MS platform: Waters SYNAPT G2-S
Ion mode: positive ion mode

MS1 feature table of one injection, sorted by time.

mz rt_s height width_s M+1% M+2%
505.100 171 4.4e2 6 - -
327.166 171 3.8e2 12 - -
112.112 172 2.1e3 11 - -
245.091 172 4.0e2 10 - -
149.071 172 3.9e2 36 - -
248.129 172 3.8e2 20 - -
301.212 173 1.5e3 6 - -
246.169 174 7.1e2 23 - -
193.133 174 6.5e2 37 - -
241.154 174 4.5e2 25 - -
252.120 174 4.2e2 12 - -
256.153 175 1.2e3 10 - -
154.123 175 1.0e3 22 - -
758.218 175 8.9e2 44 42 -
345.006 175 4.3e2 20 - -
285.122 175 3.9e2 24 - -
283.110 177 9.2e2 28 - -
269.121 177 4.6e2 18 - -
164.070 177 4.1e2 10 - -
210.112 178 8.1e2 33 - -
341.177 178 4.1e2 28 - -
790.143 180 1.8e3 11 28 20
284.973 180 1.6e3 18 17 -
269.008 180 1.3e3 13 - -
190.049 180 1.1e3 9 - -
451.034 180 8.4e2 13 32 -
183.073 180 6.4e2 6 - -
710.185 180 5.3e2 6 - -
189.052 181 1.5e3 32 - -
135.080 181 1.5e3 8 - -
154.072 181 1.2e3 11 - -
132.044 181 1.2e3 11 - -
151.039 181 1.0e3 9 - -
447.141 181 9.6e2 10 - -
548.018 181 8.2e2 9 - -
181.051 181 6.1e2 11 - -
187.006 181 5.1e2 20 - -
505.096 182 9.7e2 8 32 -
197.117 182 8.7e2 4 - -
193.098 182 8.4e2 14 - -
181.133 182 5.5e2 13 - -
304.164 182 3.8e2 8 - -
178.049 183 1.7e3 12 - -
201.065 183 1.4e3 12 - -
156.102 183 6.0e2 10 - -
138.091 183 5.1e2 14 - -
145.102 183 4.7e2 8 - -
187.110 183 4.1e2 12 - -
165.127 184 1.9e3 34 - -
229.154 184 1.6e3 25 - -
372.236 184 1.3e3 11 - -
245.149 184 5.9e2 14 - -
281.148 184 5.4e2 13 - -
235.143 184 4.2e2 12 - -
238.123 184 3.8e2 8 - -
196.096 185 1.4e3 12 - -
244.118 185 1.3e3 11 - -
199.063 185 1.3e3 12 - -
253.154 185 1.3e3 14 - -
167.081 185 9.7e2 12 - -
146.117 185 8.9e2 8 - -
213.086 185 8.7e2 10 - -
310.212 185 8.3e2 9 - -
194.103 185 8.1e2 12 - -
216.122 185 5.7e2 7 - -
832.236 185 5.2e2 30 - -
294.143 185 4.8e2 16 - -
178.123 185 4.4e2 7 - -
433.110 186 1.3e3 9 24 -
290.149 186 9.0e2 9 - -
244.098 186 7.4e2 13 - -
334.338 186 6.7e2 17 - -
223.107 186 6.6e2 27 - -
112.051 186 6.2e2 11 - -
685.201 186 6.0e2 36 - -
139.123 186 5.3e2 13 - -
327.166 186 3.9e2 13 - -
282.096 186 3.9e2 12 - -
256.103 187 1.9e3 13 25 -
162.055 187 1.6e3 9 - -
285.144 187 1.6e3 9 - -
267.137 187 1.2e3 9 - -
179.118 187 1.1e3 11 - -
165.066 187 1.1e3 11 - -
195.112 187 7.3e2 13 - -
240.269 187 6.2e2 17 - -
343.149 187 5.9e2 9 - -
302.195 187 5.4e2 16 - -
128.107 187 5.0e2 10 - -
223.143 187 4.8e2 17 - -
207.111 187 4.3e2 18 - -
254.155 187 4.3e2 10 - -
191.045 188 1.5e3 13 - -
267.058 188 1.2e3 14 - -
285.123 188 1.0e3 12 28 -
121.101 188 8.3e2 11 - -
507.110 188 8.3e2 9 - -
266.152 188 6.2e2 6 - -
160.097 188 5.9e2 14 - -
281.150 188 4.9e2 19 - -
305.159 188 4.9e2 14 - -
283.060 188 4.3e2 10 - -
210.059 188 4.3e2 9 - -
121.076 188 4.2e2 8 - -
158.081 189 1.4e3 10 28 -
225.123 189 7.0e2 17 - -
125.035 189 6.9e2 13 - -
169.133 189 6.2e2 15 - -
411.197 189 5.9e2 8 - -
152.107 190 1.3e3 10 - -
155.045 190 8.6e2 14 - -
158.459 190 6.2e2 15 - -
107.086 190 5.1e2 10 - -
158.438 190 4.2e2 7 - -
309.145 190 3.8e2 10 - -
140.107 191 1.3e3 23 - -
158.426 191 5.2e2 8 - -
324.224 191 4.1e2 4 - -
158.397 191 3.7e2 10 - -
227.090 192 4.5e2 13 - -
151.050 192 4.1e2 14 - -
429.134 192 3.9e2 8 - -
209.080 192 3.9e2 15 - -
263.083 192 3.9e2 4 - -
196.073 193 1.7e3 15 - -
154.061 193 1.3e3 8 - -
167.070 193 7.5e2 12 - -
179.045 193 7.2e2 18 - -
217.096 193 6.8e2 15 - -
385.204 193 6.8e2 7 - -
379.136 193 6.8e2 6 - -
529.040 193 6.0e2 6 - -
302.149 193 5.6e2 12 - -
423.158 193 5.3e2 8 - -
399.125 193 5.1e2 13 - -
166.052 193 4.9e2 12 - -
158.447 193 3.8e2 18 - -
315.227 194 1.8e3 14 - -
341.180 194 1.1e3 6 - -
319.136 194 9.0e2 7 - -
363.161 194 6.5e2 6 - -
335.109 194 6.1e2 12 - -
343.043 194 5.7e2 13 - -
380.131 194 4.9e2 9 - -
402.231 194 4.6e2 5 - -
257.112 194 4.2e2 13 - -
256.048 196 1.3e3 12 - -
245.092 196 1.3e3 18 - -
130.065 196 1.1e3 20 - -
103.054 197 1.2e3 10 12 -
203.081 197 1.2e3 10 - -
221.092 197 1.1e3 13 - -
182.058 197 1.1e3 10 - -
266.148 197 9.4e2 10 - -
175.086 197 8.1e2 14 - -
382.148 198 1.6e3 12 - -
157.076 198 1.6e3 9 - -
263.102 198 1.4e3 8 18 -
244.079 198 8.8e2 10 - -
282.143 198 6.3e2 12 - -
206.118 198 5.6e2 16 - -
268.164 198 5.3e2 9 - -
238.093 199 1.3e3 10 - -
244.154 199 6.8e2 7 - -
294.057 199 6.6e2 9 - -
242.070 199 5.8e2 9 - -
169.122 199 4.8e2 6 - -
114.066 199 4.0e2 38 - -
186.076 200 1.1e3 17 - -
220.082 200 8.4e2 7 - -
198.075 200 7.9e2 10 - -
306.147 200 4.3e2 12 - -
299.054 201 9.8e2 12 - -
226.119 201 5.1e2 7 - -
355.047 201 3.9e2 9 - -
154.086 202 1.7e3 9 - -
118.065 202 1.4e3 25 - -
297.144 202 1.4e3 10 - -
134.060 202 1.0e3 9 - -
237.053 202 6.9e2 8 - -
215.048 202 6.8e2 9 - -
136.040 202 6.6e2 13 - -
283.165 202 5.7e2 9 - -
244.096 202 5.4e2 8 - -
184.108 202 5.2e2 8 - -
267.135 203 1.6e3 10 - -
505.095 203 1.3e3 8 - -
380.133 203 1.1e3 10 - -
152.071 203 9.6e2 9 - -
162.021 203 9.1e2 10 - -
209.153 203 8.4e2 11 - -
107.049 203 8.4e2 9 - -
227.070 203 8.3e2 7 - -
144.045 203 7.8e2 6 - -
203.121 203 7.7e2 22 - -
451.122 203 7.1e2 9 - -
223.075 203 6.8e2 7 - -
242.114 203 6.6e2 9 - -
545.112 203 6.0e2 6 - -
174.112 203 5.9e2 9 - -
